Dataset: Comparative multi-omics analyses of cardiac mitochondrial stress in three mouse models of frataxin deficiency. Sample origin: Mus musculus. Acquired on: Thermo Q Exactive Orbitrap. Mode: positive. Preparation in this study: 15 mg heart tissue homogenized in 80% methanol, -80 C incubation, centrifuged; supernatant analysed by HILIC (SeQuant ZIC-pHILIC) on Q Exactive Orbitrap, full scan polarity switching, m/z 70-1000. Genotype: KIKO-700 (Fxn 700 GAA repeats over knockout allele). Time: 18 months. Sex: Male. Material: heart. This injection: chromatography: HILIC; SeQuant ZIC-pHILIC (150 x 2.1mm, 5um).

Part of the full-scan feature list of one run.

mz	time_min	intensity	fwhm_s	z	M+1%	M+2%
181.015	0.12	3.0e5	49	-	-	-
183.010	0.12	1.1e5	47	-	-	-
273.938	0.61	2.6e4	103	-	-	-
271.943	0.70	4.8e4	107	-	-	-
129.139	0.79	2.4e4	36	-	-	-
215.125	0.90	2.5e4	73	-	-	-
114.063	0.94	5.1e4	43	-	-	-
122.547	1.19	2.4e4	8	-	-	-
190.020	1.27	2.4e4	100	-	-	-
164.930	1.32	2.4e4	104	-	-	-
393.298	1.45	7.5e4	91	-	-	-
250.903	1.45	3.0e4	86	-	-	-
309.131	1.45	2.4e4	51	-	-	-
165.926	1.52	4.6e4	63	-	-	-
366.949	1.70	3.1e4	90	-	-	-
319.055	1.70	3.0e4	98	-	-	-
281.971	1.72	5.7e4	93	-	-	-
721.507	1.79	4.6e4	7	1	53	-
702.214	1.81	1.1e5	10	1	59	44
680.481	1.81	7.8e4	8	1	65	-
776.233	1.81	7.3e4	9	1	62	41
663.454	1.81	6.4e4	8	1	54	-
850.252	1.81	3.7e4	8	1	86	65
906.672	1.81	3.5e4	8	-	-	-
708.513	1.81	3.2e4	5	-	-	-
582.208	1.81	3.2e4	8	-	-	-
654.332	1.83	2.9e5	10	1	32	9
554.176	1.83	1.9e5	9	1	52	27
628.195	1.83	1.5e5	10	1	54	40
790.589	1.83	1.3e5	9	1	39	-
848.631	1.83	9.7e4	9	1	49	-
480.157	1.83	8.7e4	13	1	42	25
536.166	1.83	8.6e4	10	1	47	26
371.101	1.83	8.0e4	10	1	27	-
463.131	1.83	8.0e4	13	1	34	-
610.184	1.83	7.5e4	12	1	49	43
637.306	1.83	6.5e4	9	-	-	-
758.222	1.83	6.4e4	19	-	-	-
223.064	1.83	4.8e4	10	-	-	-
297.083	1.83	3.1e4	12	-	-	-
81.046	1.83	3.1e4	9	-	-	-
834.240	1.83	2.4e4	14	-	-	-
674.505	1.85	2.0e5	10	1	39	-
732.547	1.85	1.7e5	10	1	37	-
684.203	1.85	6.9e4	15	1	56	53
462.354	1.85	3.3e4	7	-	-	-
482.369	1.87	1.4e5	13	1	25	-
540.411	1.87	6.9e4	12	-	-	-
484.347	1.87	6.5e4	10	-	-	-
542.390	1.87	4.5e4	14	-	-	-
760.221	1.87	3.5e4	10	-	-	-
445.120	1.87	3.3e4	12	-	-	-
449.325	1.87	3.2e4	9	-	-	-
833.241	1.87	2.7e4	10	-	-	-
449.349	1.89	2.0e5	17	1	36	-
768.538	1.89	1.9e5	10	1	57	-
398.241	1.89	1.8e5	14	-	-	-
563.377	1.89	1.0e5	13	1	32	-
392.254	1.89	7.6e4	12	-	-	-
505.411	1.89	5.0e4	26	-	-	-
114.063	1.89	4.7e4	8	-	-	-
369.085	1.89	4.3e4	14	-	-	-
426.305	1.89	4.2e4	8	-	-	-
409.282	1.89	4.1e4	11	-	-	-
796.570	1.89	3.9e4	10	-	-	-
556.406	1.89	3.3e4	10	-	-	-
190.072	1.89	3.1e4	10	-	-	-
773.494	1.89	3.0e4	9	-	-	-
498.364	1.92	1.0e5	13	1	30	-
437.194	1.92	1.0e5	18	-	-	-
396.104	1.92	7.9e4	15	-	-	-
483.353	1.92	7.4e4	11	-	-	-
327.100	1.92	6.0e4	13	-	-	-
528.411	1.92	3.9e4	9	-	-	-
453.167	1.92	3.8e4	15	-	-	-
751.512	1.92	2.9e4	6	-	-	-
368.264	1.92	2.9e4	5	-	-	-
440.322	1.94	2.2e5	14	1	28	-
387.193	1.94	1.9e5	13	1	20	-
424.327	1.94	1.4e5	14	-	-	-
599.264	1.94	1.0e5	10	-	-	-
366.285	1.94	7.8e4	20	-	-	-
557.347	1.94	6.2e4	11	-	-	-
414.215	1.94	5.8e4	15	-	-	-
119.086	1.94	5.5e4	13	-	-	-
281.138	1.94	5.4e4	14	-	-	-
445.247	1.94	5.2e4	10	-	-	-
114.062	1.94	4.8e4	48	-	-	-
584.397	1.94	4.4e4	5	-	-	-
463.364	1.94	3.7e4	14	-	-	-
589.353	1.94	3.4e4	5	-	-	-
544.406	1.94	2.9e4	8	-	-	-
621.418	1.94	2.6e4	8	-	-	-
352.153	1.96	2.4e5	13	1	17	-
404.207	1.96	1.7e5	14	1	24	-
387.180	1.96	1.3e5	13	1	30	-
782.977	1.96	7.7e4	11	-	-	-
404.220	1.96	6.7e4	14	-	-	-
761.465	1.96	6.5e4	17	-	-	-
594.308	1.96	6.0e4	9	-	-	-
527.661	1.96	5.9e4	18	3	85	-
512.986	1.96	5.0e4	17	-	-	-
334.202	1.96	3.6e4	11	-	-	-
470.369	1.98	1.2e5	13	1	29	-
387.235	1.98	8.4e4	11	-	-	-
445.233	1.98	7.0e4	14	-	-	-
521.309	1.98	7.0e4	13	-	-	-
542.337	1.98	5.6e4	10	3	105	-
486.364	1.98	5.5e4	14	-	-	-
312.130	1.98	5.0e4	13	-	-	-
83.058	1.98	4.8e4	33	-	-	-
498.645	1.98	3.8e4	15	-	-	-
826.499	1.98	3.4e4	13	-	-	-
354.249	1.98	3.0e4	5	-	-	-
463.267	2.00	1.5e5	10	1	20	-
760.462	2.00	1.4e5	15	2	83	-
291.216	2.00	5.0e4	11	-	-	-
170.129	2.00	2.8e4	32	-	-	-
382.280	2.02	3.1e5	13	1	23	11
738.449	2.02	2.7e5	15	2	58	-
412.327	2.02	2.2e5	13	1	19	-
329.193	2.02	9.9e4	12	-	-	-
405.225	2.02	9.7e4	10	-	-	-
308.243	2.02	8.9e4	13	1	27	-
428.322	2.02	8.1e4	10	-	-	-
557.012	2.02	7.6e4	9	-	-	-
804.488	2.02	6.6e4	11	2	60	-
306.264	2.02	6.5e4	13	-	-	-
509.312	2.02	4.7e4	19	-	-	-
578.375	2.02	4.6e4	12	-	-	-
513.321	2.02	4.3e4	13	-	-	-
310.222	2.02	4.2e4	11	-	-	-
294.228	2.02	4.2e4	26	-	-	-
414.306	2.02	4.1e4	13	-	-	-
458.332	2.02	3.4e4	10	-	-	-
244.227	2.02	3.0e4	8	-	-	-
324.238	2.04	2.6e5	10	1	16	-
782.474	2.04	1.1e5	13	1	41	-
585.360	2.04	1.0e5	21	2	39	-
466.176	2.04	7.7e4	14	-	-	-
370.280	2.04	5.6e4	13	-	-	-
313.199	2.04	3.8e4	6	-	-	-
622.400	2.04	3.2e4	8	-	-	-
445.290	2.04	3.0e4	10	-	-	-
444.276	2.04	2.9e4	12	-	-	-
233.175	2.06	7.5e4	13	-	-	-
487.299	2.06	6.6e4	17	-	-	-
498.310	2.06	5.0e4	13	-	-	-
483.635	2.06	3.2e4	9	-	-	-
421.260	2.09	2.3e5	18	2	46	-
465.286	2.09	1.2e5	15	2	53	-
401.262	2.09	7.4e4	10	-	-	-
249.133	2.09	5.1e4	8	-	-	-
423.275	2.09	4.5e4	15	-	-	-
217.107	2.09	4.3e4	9	-	-	-
113.060	2.09	3.8e4	21	-	-	-
540.331	2.11	3.4e5	21	2	46	-
354.285	2.11	2.7e5	13	1	19	-
443.273	2.11	1.7e5	17	2	51	-
824.485	2.11	1.2e5	17	1	34	-
249.170	2.11	1.0e5	10	-	-	-
446.296	2.11	9.4e4	13	-	-	-
372.223	2.11	9.2e4	10	-	-	-
490.323	2.11	8.6e4	13	-	-	-
379.249	2.11	7.9e4	14	2	41	-
228.196	2.11	7.5e4	14	-	-	-
266.196	2.11	6.5e4	10	-	-	-
400.290	2.11	6.4e4	10	-	-	-
534.349	2.11	6.4e4	14	-	-	-
416.249	2.11	5.9e4	10	-	-	-
207.159	2.11	5.7e4	10	-	-	-
868.512	2.11	4.9e4	19	1	50	-
651.900	2.11	4.6e4	17	-	-	-
271.152	2.11	4.6e4	15	-	-	-
347.183	2.11	4.3e4	12	-	-	-
386.275	2.11	4.2e4	9	-	-	-
784.490	2.11	3.8e4	12	-	-	-
219.123	2.11	3.6e4	5	-	-	-
274.084	2.11	3.0e4	6	-	-	-
736.433	2.13	3.5e5	16	1	37	-
606.872	2.13	3.1e5	18	2	40	-
652.412	2.13	2.6e5	16	1	35	-
399.246	2.13	2.5e5	15	2	45	-
518.318	2.13	2.4e5	23	2	52	-
780.459	2.13	2.1e5	15	1	38	-
377.233	2.13	1.6e5	16	2	41	-
696.438	2.13	1.2e5	17	1	38	-
740.464	2.13	5.7e4	17	1	39	-
236.149	2.13	5.4e4	8	-	-	-
356.264	2.13	3.9e4	9	-	-	-
741.388	2.13	3.6e4	9	-	-	-
235.154	2.13	3.4e4	10	-	-	-
252.181	2.13	2.6e4	6	-	-	-
355.221	2.13	2.5e4	14	-	-	-
268.212	2.15	2.6e5	9	1	12	-
328.197	2.15	1.0e5	10	-	-	-
342.249	2.15	4.9e4	9	-	-	-
175.133	2.15	4.7e4	13	-	-	-
239.089	2.15	3.0e4	6	-	-	-
468.317	2.15	2.9e4	8	-	-	-
295.212	2.15	2.7e4	9	-	-	-
240.181	2.15	2.5e4	9	-	-	-
296.243	2.17	2.7e5	10	1	14	-
284.170	2.17	1.1e5	9	-	-	-
697.362	2.17	5.2e4	14	-	-	-
289.141	2.17	3.9e4	6	-	-	-
357.236	2.17	3.4e4	12	-	-	-
548.364	2.17	3.4e4	12	-	-	-
271.943	2.17	3.1e4	45	-	-	-
497.308	2.17	2.9e4	10	-	-	-
496.304	2.19	1.4e5	23	2	68	-
525.289	2.19	1.1e5	10	-	-	-
609.310	2.19	1.1e5	13	1	35	-
191.128	2.19	1.0e5	9	-	-	-
653.336	2.19	8.7e4	13	-	-	-
402.270	2.19	6.8e4	16	-	-	-
569.315	2.19	5.3e4	10	-	-	-
114.063	2.19	4.7e4	8	-	-	-
267.144	2.19	4.2e4	5	-	-	-
325.222	2.19	3.9e4	10	-	-	-
676.412	2.19	3.8e4	9	-	-	-
433.005	2.19	3.7e4	9	-	-	-
585.288	2.19	3.4e4	9	-	-	-
72.041	2.19	2.5e4	10	-	-	-
565.284	2.21	1.2e5	13	1	39	-
481.262	2.21	1.0e5	12	-	-	-
474.292	2.21	1.0e5	18	2	50	-
240.144	2.21	7.4e4	8	-	-	-
208.154	2.21	6.7e4	8	-	-	-
497.236	2.21	5.2e4	10	-	-	-
541.262	2.21	4.4e4	10	-	-	-
632.386	2.21	4.0e4	12	-	-	-
347.204	2.21	3.7e4	6	-	-	-
173.165	2.21	3.1e4	10	-	-	-
335.218	2.21	2.7e4	9	-	-	-
190.123	2.24	8.1e4	14	-	-	-
223.118	2.24	6.3e4	9	-	-	-
544.333	2.24	6.2e4	13	-	-	-
504.338	2.24	4.9e4	16	-	-	-
588.360	2.24	4.8e4	12	-	-	-
232.191	2.24	4.5e4	10	-	-	-
237.170	2.24	4.1e4	9	-	-	-
268.176	2.24	4.1e4	8	-	-	-
270.191	2.24	4.1e4	17	-	-	-
410.275	2.24	3.5e4	7	-	-	-
232.119	2.24	3.0e4	48	-	-	-
196.170	2.24	2.4e4	8	-	-	-
452.278	2.26	4.0e4	22	-	-	-
546.353	2.26	2.9e4	16	-	-	-
162.076	2.26	2.5e4	8	-	-	-
291.199	2.28	3.3e5	12	1	19	-
521.257	2.28	1.3e5	13	1	20	-
525.375	2.28	1.2e5	21	-	-	-
358.244	2.28	6.9e4	14	-	-	-
393.210	2.30	2.1e5	10	-	-	-
437.236	2.30	1.6e5	12	1	20	-
477.231	2.30	1.1e5	13	-	-	-
453.210	2.30	9.3e4	10	-	-	-
409.184	2.30	9.2e4	10	-	-	-
416.286	2.30	8.9e4	13	-	-	-
497.344	2.30	8.7e4	22	-	-	-
238.201	2.30	8.6e4	9	-	-	-
460.312	2.30	8.1e4	13	-	-	-
415.254	2.30	4.8e4	10	-	-	-
179.092	2.30	4.7e4	7	-	-	-
196.118	2.30	4.5e4	8	-	-	-
162.128	2.30	3.4e4	10	-	-	-
267.180	2.30	2.9e4	12	-	-	-
246.153	2.30	2.9e4	7	-	-	-
210.170	2.32	2.4e5	9	-	-	-
500.307	2.32	6.0e4	13	-	-	-
314.217	2.32	5.4e4	14	-	-	-
117.091	2.32	5.2e4	21	-	-	-
230.248	2.32	2.8e4	17	-	-	-
371.228	2.34	1.7e5	10	1	16	-
207.059	2.34	5.5e4	8	-	-	-
411.223	2.34	4.2e4	9	-	-	-
222.950	2.34	2.4e4	74	-	-	-
428.249	2.37	2.9e5	12	1	24	-
176.107	2.37	2.7e5	10	-	-	-
433.205	2.37	8.0e4	12	-	-	-
190.032	2.37	6.1e4	8	-	-	-
229.041	2.37	4.5e4	9	-	-	-
148.112	2.37	4.4e4	10	-	-	-
230.917	2.37	4.1e4	87	-	-	-
223.154	2.37	4.0e4	13	-	-	-
192.138	2.37	3.8e4	34	-	-	-
135.102	2.37	3.5e4	9	-	-	-
496.340	2.39	3.2e5	21	-	-	-
349.183	2.39	3.1e5	9	1	12	-
372.259	2.39	1.4e5	10	-	-	-
370.295	2.39	9.2e4	18	-	-	-
456.281	2.39	6.2e4	12	-	-	-
172.133	2.39	3.8e4	27	-	-	-
352.233	2.39	2.4e4	9	-	-	-
178.123	2.41	1.3e5	17	-	-	-
365.157	2.41	1.0e5	9	-	-	-
253.165	2.41	4.7e4	7	-	-	-
153.102	2.41	3.0e4	179	-	-	-
289.162	2.41	2.9e4	13	-	-	-
166.123	2.41	2.4e4	17	-	-	-
322.057	2.43	1.6e5	11	1	18	-
384.223	2.43	1.1e5	12	-	-	-
367.197	2.43	5.7e4	11	-	-	-
114.062	2.43	4.0e4	14	-	-	-
344.039	2.43	3.0e4	5	-	-	-
328.233	2.45	2.5e5	11	1	13	-
187.144	2.45	8.1e4	9	-	-	-
389.178	2.45	5.2e4	11	-	-	-
412.254	2.45	4.4e4	12	-	-	-
208.133	2.45	3.1e4	20	-	-	-
100.112	2.48	1.8e5	29	-	-	-
368.280	2.48	7.1e4	14	-	-	-
462.291	2.48	4.1e4	12	-	-	-
101.107	2.48	3.4e4	79	-	-	-
130.061	2.48	3.2e4	175	-	-	-
188.107	2.48	2.8e4	14	-	-	-
326.198	2.48	2.7e4	5	-	-	-
162.091	2.50	3.1e5	9	1	10	-
321.131	2.50	7.3e4	11	-	-	-
209.139	2.50	6.8e4	9	-	-	-
199.144	2.50	5.4e4	14	-	-	-
231.120	2.50	3.3e4	7	-	-	-
344.280	2.52	2.0e5	17	1	21	-
343.268	2.52	4.0e4	15	-	-	-
199.108	2.52	3.3e4	50	-	-	-
220.118	2.52	3.0e4	121	-	-	-
153.139	2.52	2.8e4	86	-	-	-
112.087	2.52	2.6e4	125	-	-	-
277.105	2.54	7.0e4	9	-	-	-
418.265	2.54	6.6e4	11	-	-	-
186.113	2.54	6.5e4	11	-	-	-
114.062	2.54	4.7e4	30	-	-	-
297.202	2.54	3.8e4	9	-	-	-
152.107	2.54	3.8e4	29	-	-	-
323.170	2.54	3.3e4	11	-	-	-
148.076	2.54	2.6e4	8	-	-	-
164.107	2.56	1.3e5	13	-	-	-
342.264	2.59	1.8e5	16	-	-	-
174.149	2.59	1.7e5	11	1	12	-
340.248	2.59	4.2e4	15	-	-	-
260.095	2.59	3.9e4	9	-	-	-
146.097	2.59	3.8e4	9	-	-	-
379.194	2.59	3.5e4	11	-	-	-
340.197	2.59	2.7e4	12	-	-	-
357.212	2.59	2.5e4	5	-	-	-
179.082	2.59	2.4e4	174	-	-	-
173.129	2.61	8.4e4	9	-	-	-
374.239	2.61	7.6e4	12	-	-	-
192.945	2.61	5.7e4	75	-	-	-
281.971	2.61	4.5e4	50	-	-	-
294.191	2.61	4.3e4	9	-	-	-
234.207	2.63	6.7e4	11	-	-	-
366.949	2.63	2.8e4	36	-	-	-
151.050	2.63	2.6e4	71	-	-	-
117.102	2.65	1.4e5	11	-	-	-
214.141	2.65	4.7e4	11	-	-	-
180.102	2.65	3.1e4	54	-	-	-
202.969	2.65	2.7e4	27	-	-	-
147.092	2.65	2.5e4	114	-	-	-
182.093	2.65	2.4e4	170	-	-	-
268.999	2.67	2.3e5	20	-	-	-
186.996	2.67	2.1e5	19	-	-	-
233.079	2.67	6.4e4	8	-	-	-
284.972	2.67	5.0e4	19	-	-	-
433.005	2.67	4.6e4	16	-	-	-
114.062	2.67	4.2e4	35	-	-	-
127.123	2.67	3.1e4	44	-	-	-
94.065	2.67	2.9e4	15	-	-	-
218.212	2.70	1.6e5	15	1	15	-
335.168	2.70	6.3e4	11	-	-	-
294.228	2.70	3.3e4	41	-	-	-
155.045	2.70	2.6e4	182	-	-	-
124.076	2.72	1.4e5	11	-	-	-
253.176	2.72	5.5e4	8	-	-	-
313.186	2.72	4.3e4	11	-	-	-
133.086	2.72	3.9e4	9	-	-	-
177.112	2.72	2.9e4	26	-	-	-
174.113	2.72	2.7e4	19	-	-	-
206.103	2.74	1.9e5	9	-	-	-
330.212	2.74	5.2e4	12	-	-	-
204.106	2.74	4.3e4	8	-	-	-
232.986	2.74	3.8e4	8	-	-	-
386.290	2.76	7.2e4	17	1	23	-
388.306	2.76	4.9e4	19	-	-	-
384.275	2.76	3.4e4	16	-	-	-
178.090	2.76	3.3e4	7	-	-	-
130.123	2.76	2.6e4	163	-	-	-
155.154	2.76	2.4e4	29	-	-	-
138.091	2.79	2.3e5	11	1	10	-
172.097	2.79	7.0e4	12	-	-	-
232.044	2.79	4.9e4	8	-	-	-
244.035	2.81	1.1e5	8	-	-	-
203.008	2.81	8.8e4	8	-	-	-
216.123	2.81	3.6e4	11	-	-	-
254.115	2.81	3.3e4	8	-	-	-
169.076	2.81	2.6e4	19	-	-	-
314.233	2.83	8.6e4	16	-	-	-
176.128	2.83	6.9e4	9	-	-	-
262.111	2.83	5.1e4	9	-	-	-
